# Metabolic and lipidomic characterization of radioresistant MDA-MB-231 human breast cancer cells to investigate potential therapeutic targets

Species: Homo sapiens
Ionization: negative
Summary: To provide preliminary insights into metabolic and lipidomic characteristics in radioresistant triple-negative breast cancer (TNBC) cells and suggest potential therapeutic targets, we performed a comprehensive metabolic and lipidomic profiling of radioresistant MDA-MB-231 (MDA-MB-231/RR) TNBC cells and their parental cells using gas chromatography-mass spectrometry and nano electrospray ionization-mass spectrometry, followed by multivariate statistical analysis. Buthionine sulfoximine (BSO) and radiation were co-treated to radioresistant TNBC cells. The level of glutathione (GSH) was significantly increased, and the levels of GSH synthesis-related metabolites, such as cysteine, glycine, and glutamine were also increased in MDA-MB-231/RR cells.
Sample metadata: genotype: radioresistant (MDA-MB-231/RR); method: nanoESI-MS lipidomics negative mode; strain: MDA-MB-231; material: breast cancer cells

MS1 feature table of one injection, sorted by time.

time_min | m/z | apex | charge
1.33 | 750.5 | 4.6e3 | -
1.33 | 863.6 | 4.5e3 | 1
1.33 | 632.6 | 4.3e3 | -
1.33 | 718.3 | 4.1e3 | -
1.33 | 749.6 | 4.1e3 | -
1.33 | 596.9 | 3.8e3 | -
1.33 | 600.5 | 3.3e3 | -
1.33 | 575.6 | 3.2e3 | -
1.33 | 642.2 | 2.9e3 | -
1.33 | 630.3 | 4.7e3 | -
1.33 | 510.2 | 3.3e3 | -
1.33 | 744.5 | 3.1e3 | -
1.34 | 606.8 | 6.8e3 | -
1.34 | 539.3 | 5.3e3 | -
1.34 | 613.8 | 5.3e3 | -
1.34 | 549.0 | 4.0e3 | -
1.34 | 1061.5 | 3.4e3 | -
1.34 | 557.4 | 3.1e3 | -
1.34 | 836.0 | 3.1e3 | -
1.34 | 593.8 | 6.9e3 | -
1.34 | 1065.4 | 4.3e3 | -
1.34 | 774.5 | 3.9e3 | -
1.34 | 749.6 | 3.6e3 | -
1.34 | 637.9 | 3.2e3 | -
1.34 | 644.1 | 3.0e3 | -
1.34 | 580.1 | 4.8e3 | -
1.34 | 844.4 | 3.7e3 | -
1.34 | 722.6 | 3.6e3 | -
1.34 | 639.7 | 3.2e3 | -
1.34 | 791.5 | 3.0e3 | -
1.34 | 747.8 | 6.0e3 | -
1.34 | 818.4 | 5.9e3 | -
1.34 | 556.5 | 4.3e3 | -
1.34 | 1040.4 | 3.8e3 | 1
1.34 | 641.7 | 3.6e3 | -
1.34 | 746.6 | 3.2e3 | -
1.34 | 809.3 | 4.8e3 | -
1.34 | 783.9 | 4.2e3 | -
1.34 | 1038.2 | 3.2e3 | -
1.34 | 659.2 | 3.2e3 | 1
1.34 | 720.6 | 3.1e3 | -
1.35 | 808.7 | 7.5e3 | 1
1.35 | 606.7 | 7.3e3 | -
1.35 | 587.2 | 7.1e3 | -
1.35 | 718.7 | 5.4e3 | -
1.35 | 550.1 | 4.7e3 | -
1.35 | 722.6 | 4.3e3 | -
1.35 | 1062.4 | 3.7e3 | -
1.35 | 1088.5 | 3.3e3 | -
1.35 | 874.5 | 3.3e3 | -
1.35 | 1096.6 | 3.1e3 | -
1.35 | 721.8 | 3.0e3 | -
1.35 | 846.4 | 2.9e3 | -
1.35 | 1041.7 | 3.7e3 | -
1.35 | 552.1 | 3.6e3 | -
1.35 | 591.4 | 3.3e3 | -
1.35 | 568.1 | 6.8e3 | -
1.35 | 633.9 | 4.0e3 | -
1.35 | 1058.7 | 3.2e3 | -
1.35 | 1038.3 | 3.2e3 | -
1.35 | 818.4 | 6.0e3 | -
1.35 | 575.8 | 4.9e3 | -
1.35 | 776.5 | 4.6e3 | -
1.35 | 1065.5 | 3.5e3 | -
1.35 | 634.8 | 3.4e3 | -
1.35 | 625.2 | 3.1e3 | -
1.36 | 536.1 | 6.9e3 | -
1.36 | 577.7 | 6.3e3 | -
1.36 | 600.0 | 5.5e3 | -
1.36 | 833.3 | 3.4e3 | -
1.36 | 1030.3 | 3.4e3 | 1
1.36 | 804.5 | 3.3e3 | -
1.36 | 716.5 | 3.2e3 | -
1.36 | 626.7 | 3.0e3 | -
1.36 | 758.1 | 5.6e3 | -
1.36 | 593.5 | 4.7e3 | -
1.36 | 831.3 | 4.3e3 | -
1.36 | 790.7 | 4.1e3 | -
1.36 | 1063.6 | 4.1e3 | -
1.36 | 593.1 | 4.1e3 | -
1.36 | 1068.6 | 3.5e3 | 1
1.36 | 512.1 | 3.3e3 | -
1.36 | 1039.5 | 3.1e3 | -
1.36 | 1030.8 | 4.0e3 | -
1.36 | 1065.0 | 3.3e3 | -
1.36 | 744.6 | 3.0e3 | -
1.36 | 592.1 | 6.3e3 | -
1.36 | 594.9 | 5.9e3 | -
1.36 | 609.7 | 5.4e3 | -
1.36 | 1066.8 | 4.4e3 | -
1.36 | 1045.6 | 3.2e3 | -
1.36 | 635.5 | 3.0e3 | -
1.36 | 1087.9 | 3.0e3 | 1
1.36 | 606.7 | 6.8e3 | -
1.36 | 747.2 | 5.8e3 | -
1.36 | 762.4 | 3.6e3 | -
1.36 | 1012.6 | 3.5e3 | -
1.36 | 889.6 | 3.1e3 | -
1.37 | 536.4 | 7.1e3 | -
1.37 | 598.0 | 5.9e3 | -
1.37 | 588.1 | 5.8e3 | -
1.37 | 833.6 | 5.1e3 | 1
1.37 | 590.4 | 4.9e3 | -
1.37 | 632.7 | 4.6e3 | -
1.37 | 784.1 | 4.5e3 | -
1.37 | 805.3 | 3.8e3 | -
1.37 | 605.8 | 3.6e3 | -
1.37 | 556.4 | 3.5e3 | -
1.37 | 722.2 | 3.1e3 | -
1.37 | 534.7 | 7.2e3 | -
1.37 | 615.6 | 6.2e3 | -
1.37 | 614.2 | 5.2e3 | -
1.37 | 810.3 | 4.9e3 | -
1.37 | 816.4 | 3.8e3 | 1
1.37 | 775.5 | 3.7e3 | -
1.37 | 569.2 | 3.7e3 | -
1.37 | 792.5 | 3.1e3 | -
1.37 | 1090.4 | 3.0e3 | -
1.37 | 654.6 | 3.1e3 | -
1.37 | 633.2 | 4.2e3 | -
1.37 | 581.5 | 4.0e3 | -
1.37 | 783.2 | 3.2e3 | -
1.37 | 590.8 | 3.1e3 | -
1.37 | 883.6 | 3.0e3 | -
1.37 | 585.5 | 7.2e3 | -
1.37 | 633.1 | 4.5e3 | -
1.37 | 539.5 | 4.1e3 | -
1.37 | 626.3 | 3.5e3 | -
1.37 | 792.7 | 3.1e3 | -
1.37 | 533.0 | 2.9e3 | -
1.38 | 568.6 | 5.2e3 | -
1.38 | 759.1 | 4.5e3 | -
1.38 | 1029.5 | 4.2e3 | -
1.38 | 766.7 | 4.0e3 | -
1.38 | 834.2 | 3.6e3 | -
1.38 | 1063.4 | 3.6e3 | -
1.38 | 1034.7 | 3.2e3 | -
1.38 | 758.6 | 5.0e3 | -
1.38 | 863.7 | 5.0e3 | -
1.38 | 1041.1 | 4.9e3 | -
1.38 | 759.2 | 4.9e3 | -
1.38 | 790.0 | 4.4e3 | -
1.38 | 550.2 | 4.1e3 | -
1.38 | 762.3 | 3.8e3 | -
1.38 | 888.6 | 3.6e3 | -
1.38 | 832.6 | 3.6e3 | -
1.38 | 887.9 | 3.2e3 | -
1.38 | 1010.7 | 3.2e3 | -
1.38 | 1061.8 | 3.2e3 | -
1.38 | 630.9 | 4.4e3 | -
1.38 | 581.0 | 3.9e3 | -
1.38 | 642.1 | 3.7e3 | -
1.38 | 1086.6 | 3.5e3 | -
1.38 | 783.5 | 3.5e3 | -
1.38 | 785.3 | 6.7e3 | -
1.38 | 1067.4 | 5.0e3 | -
1.38 | 618.2 | 4.6e3 | -
1.38 | 1014.6 | 3.5e3 | 1
1.38 | 577.0 | 3.4e3 | -
1.38 | 635.0 | 3.2e3 | -
1.38 | 833.0 | 3.1e3 | -
1.39 | 558.4 | 5.1e3 | -
1.39 | 819.5 | 5.0e3 | -
1.39 | 627.2 | 3.0e3 | -
1.39 | 1054.7 | 2.9e3 | -
1.39 | 540.2 | 2.9e3 | -
1.39 | 609.1 | 7.5e3 | -
1.39 | 559.0 | 7.2e3 | -
1.39 | 560.5 | 4.3e3 | -
1.39 | 580.5 | 3.9e3 | -
1.39 | 553.0 | 3.1e3 | -
1.39 | 628.3 | 3.1e3 | -
1.39 | 774.6 | 3.1e3 | -
1.39 | 1029.6 | 2.9e3 | -
1.39 | 762.2 | 4.4e3 | -
1.39 | 640.9 | 3.7e3 | -
1.39 | 636.9 | 3.6e3 | -
1.39 | 767.5 | 3.5e3 | -
1.39 | 568.2 | 7.1e3 | -
1.39 | 592.1 | 6.9e3 | 1
1.39 | 556.8 | 4.8e3 | -
1.39 | 750.6 | 4.6e3 | -
1.39 | 599.8 | 4.4e3 | -
1.39 | 633.0 | 4.4e3 | -
1.39 | 633.9 | 3.9e3 | -
1.39 | 619.0 | 3.1e3 | -
1.39 | 630.8 | 4.7e3 | -
1.39 | 831.6 | 4.1e3 | -
1.39 | 757.5 | 4.0e3 | -
1.39 | 804.6 | 3.2e3 | -
1.40 | 606.9 | 7.3e3 | -
1.40 | 785.0 | 6.9e3 | -
1.40 | 758.1 | 5.9e3 | -
1.40 | 632.2 | 5.5e3 | -
1.40 | 551.1 | 4.0e3 | -
1.40 | 749.5 | 3.7e3 | -
1.40 | 861.6 | 3.3e3 | -
1.40 | 1037.2 | 2.9e3 | 1
1.40 | 806.5 | 4.7e3 | -
1.40 | 1064.7 | 4.1e3 | 1
